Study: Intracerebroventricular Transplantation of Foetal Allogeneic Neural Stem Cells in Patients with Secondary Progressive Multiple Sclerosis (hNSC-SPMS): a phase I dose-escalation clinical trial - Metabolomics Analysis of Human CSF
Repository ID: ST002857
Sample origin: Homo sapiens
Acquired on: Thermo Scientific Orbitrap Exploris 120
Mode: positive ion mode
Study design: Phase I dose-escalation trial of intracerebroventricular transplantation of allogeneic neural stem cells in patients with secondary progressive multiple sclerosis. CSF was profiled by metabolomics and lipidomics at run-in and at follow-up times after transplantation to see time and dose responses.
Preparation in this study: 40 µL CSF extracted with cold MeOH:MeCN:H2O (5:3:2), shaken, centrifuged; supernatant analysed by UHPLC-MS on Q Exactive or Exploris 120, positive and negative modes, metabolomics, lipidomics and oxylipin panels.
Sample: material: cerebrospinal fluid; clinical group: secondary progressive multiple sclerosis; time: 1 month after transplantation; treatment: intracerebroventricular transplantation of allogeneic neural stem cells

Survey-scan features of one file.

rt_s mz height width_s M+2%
107 182.0691 3.6e5 1 -
107 195.1128 3.3e5 1 -
107 203.0539 2.7e5 1 -
107 305.1571 2.4e5 1 -
107 244.1544 2.0e5 1 -
107 171.1492 1.6e5 68 -
107 115.9643 1.5e5 48 -
107 190.9793 1.4e5 29 -
107 131.9743 1.1e5 54 -
107 283.1751 8.9e4 1 -
107 192.9762 8.8e4 13 -
107 115.0755 7.3e4 2 -
107 174.1277 7.1e4 65 -
107 123.9645 6.6e4 3 -
107 139.9880 6.4e4 3 -
107 180.1014 5.6e4 1 -
107 281.1132 4.9e4 1 -
107 561.1283 4.8e4 4 -
107 157.9885 4.5e4 9 -
108 154.9902 3.5e5 6 -
108 158.1175 2.5e5 1 -
108 158.0964 1.5e5 1 -
108 295.1289 1.4e5 1 -
108 174.0526 1.2e5 4 -
108 121.9663 1.2e5 3 -
108 227.1252 1.2e5 2 -
108 156.9907 1.2e5 11 -
108 110.5218 1.0e5 2 -
108 117.9597 6.8e4 46 -
108 158.9860 5.7e4 4 -
108 169.1223 5.5e4 2 -
108 80.0495 5.2e4 2 -
108 169.0859 5.0e4 56 -
108 229.1368 4.8e4 2 -
108 141.0911 4.4e4 2 -
108 110.0602 4.5e5 1 -
108 303.9993 1.8e5 1 -
108 144.5252 1.7e5 2 -
108 344.2280 1.7e5 1 -
108 268.9982 1.5e5 1 -
108 349.1833 1.4e5 1 -
108 114.0735 1.3e5 52 -
108 251.9954 1.2e5 1 -
108 151.0628 9.2e4 2 -
108 327.2013 8.1e4 1 -
108 250.9875 8.0e4 1 -
108 143.1067 7.2e4 1 -
108 153.0677 6.6e4 1 -
108 296.9932 6.0e4 2 -
108 634.1514 5.0e4 4 -
108 269.1261 5.6e5 1 -
108 246.1700 5.4e5 1 -
108 183.0992 2.4e5 1 -
108 745.0448 9.8e4 1 -
108 201.1099 6.1e4 1 -
108 292.0141 5.5e4 2 -
109 292.3757 6.9e5 1 -
109 266.8835 5.0e5 1 -
109 275.8888 4.6e5 7 -
109 291.3780 2.1e5 1 -
109 259.4019 1.9e5 4 -
109 227.9828 1.7e5 6 -
109 283.3703 1.6e5 3 -
109 178.1120 1.3e5 1 -
109 148.9584 1.2e5 6 -
109 292.8767 1.1e5 2 -
109 169.9773 1.1e5 8 -
109 112.5197 6.9e4 4 -
109 835.0457 6.0e5 1 -
109 892.6460 4.8e5 1 -
109 830.3561 1.5e5 1 -
109 953.9787 5.2e5 1 -
109 785.9245 3.6e5 1 -
109 787.0428 3.5e5 1 -
109 836.9821 3.3e5 1 -
109 956.4066 2.7e5 1 -
109 787.8069 2.1e5 1 -
109 837.0442 1.9e5 1 -
109 838.0442 1.7e5 1 -
109 893.7803 1.7e5 2 -
109 838.7933 1.0e5 1 -
109 956.7649 9.9e4 1 -
109 90.0085 8.7e4 7 -
109 247.1806 4.3e5 1 -
109 837.8559 1.6e5 1 -
109 957.5488 1.4e5 1 -
109 837.9188 1.2e5 1 -
109 836.6032 1.1e5 2 -
109 838.1692 1.0e5 1 -
110 110.5217 1.7e5 2 -
110 958.4034 7.7e4 1 -
110 114.0915 3.7e5 1 -
110 89.0084 1.4e5 67 -
110 836.0719 1.2e5 2 -
110 797.1078 1.0e5 1 -
110 211.1304 5.3e5 1 -
110 171.9930 5.2e5 2 -
110 176.9719 4.8e5 2 -
110 215.1253 4.0e5 1 -
110 119.0857 3.2e5 16 -
110 275.8889 3.1e5 2 -
110 882.4112 2.8e5 2 -
110 130.9665 2.4e5 3 -
110 270.9099 2.1e5 2 -
110 148.9770 2.0e5 1 -
110 189.1487 1.8e5 1 -
110 156.9660 1.8e5 2 -
110 204.9667 1.8e5 1 -
110 253.1410 1.4e5 2 -
110 882.3571 1.4e5 1 -
110 459.2567 1.3e5 2 -
110 114.9717 1.2e5 2 -
110 304.3846 1.1e5 3 -
110 265.8859 1.1e5 3 -
110 756.6402 1.1e5 2 -
110 172.9771 9.3e4 4 -
110 934.1408 8.6e4 1 -
110 200.9723 8.4e4 8 -
110 192.9763 8.3e4 5 -
111 145.0496 4.8e5 9 -
111 163.0390 4.5e5 1 -
111 95.0606 4.2e5 3 -
111 313.2738 3.8e5 17 -
111 84.0445 3.5e5 8 -
111 152.0707 3.4e5 3 -
111 127.0391 2.8e5 10 -
111 271.2268 2.7e5 16 -
111 171.1380 2.7e5 2 -
111 115.9642 1.8e5 5 -
111 102.0552 1.7e5 9 -
111 227.9828 1.5e5 4 -
111 137.9876 1.4e5 2 -
111 121.0650 1.3e5 5 -
111 239.1755 1.2e5 1 -
111 283.2632 1.1e5 15 -
111 253.2162 1.0e5 12 -
111 325.3473 9.5e4 3 -
111 112.5194 9.5e4 4 -
111 103.5078 8.0e4 8 -
111 331.2844 7.2e5 19 -
111 363.2378 3.7e5 1 -
111 111.5221 2.2e5 18 -
111 181.0720 2.2e5 4 -
111 115.0755 1.4e5 1 -
111 255.1565 1.3e5 2 -
111 297.2425 1.3e5 18 -
111 256.2635 1.2e5 15 -
111 794.4234 1.2e5 2 -
111 957.6911 1.1e5 2 -
111 283.1877 1.1e5 2 -
111 128.0707 1.0e5 8 -
111 149.9530 1.0e5 5 -
111 90.0083 1.0e5 2 -
111 688.5029 9.1e4 2 -
111 213.1418 6.4e5 2 -
111 385.2198 5.2e5 1 -
111 102.0341 3.6e5 7 -
111 269.1723 3.0e5 1 -
111 372.1002 2.3e5 19 -
111 190.9794 1.8e5 7 -
111 114.0552 7.2e4 12 -
111 110.5217 3.1e5 2 -
111 361.2222 2.4e5 16 -
111 299.2581 1.9e5 14 -
111 144.0656 1.7e5 14 -
111 160.0788 1.3e5 1 -
111 114.0664 1.1e5 21 -
111 126.0551 8.3e4 9 -
111 132.1020 8.2e4 19 -
111 102.0916 7.5e4 3 -
112 99.0138 2.7e5 4 -
112 405.2385 1.2e5 16 -
112 143.0340 8.7e4 7 -
112 479.2829 4.9e5 1 -
112 94.0452 3.0e5 11 -
112 257.1681 1.6e5 2 -
112 113.0169 1.4e5 16 -
112 90.0082 1.3e5 2 -
112 73.0648 8.1e4 1 -
112 523.3092 6.2e5 1 -
112 567.3355 5.3e5 1 -
112 518.3538 4.9e5 1 -
112 474.3274 3.8e5 1 -
112 156.9906 1.4e5 10 -
112 110.0602 1.1e5 2 -
113 562.3800 5.5e5 1 -
113 611.3617 4.3e5 1 -
113 170.4693 4.3e5 1 -
113 606.4064 4.1e5 1 -
113 303.0584 3.5e5 3 -
113 302.8861 2.1e5 4 -
113 494.8119 2.0e5 2 -
113 321.1309 1.8e5 1 -
113 217.4250 1.2e5 1 -
113 299.1491 1.1e5 1 -
113 148.9584 1.1e5 2 -
113 162.9070 1.0e5 4 -
113 217.9566 7.9e4 3 -
113 149.1172 6.7e5 1 -
113 373.0981 1.8e5 20 -
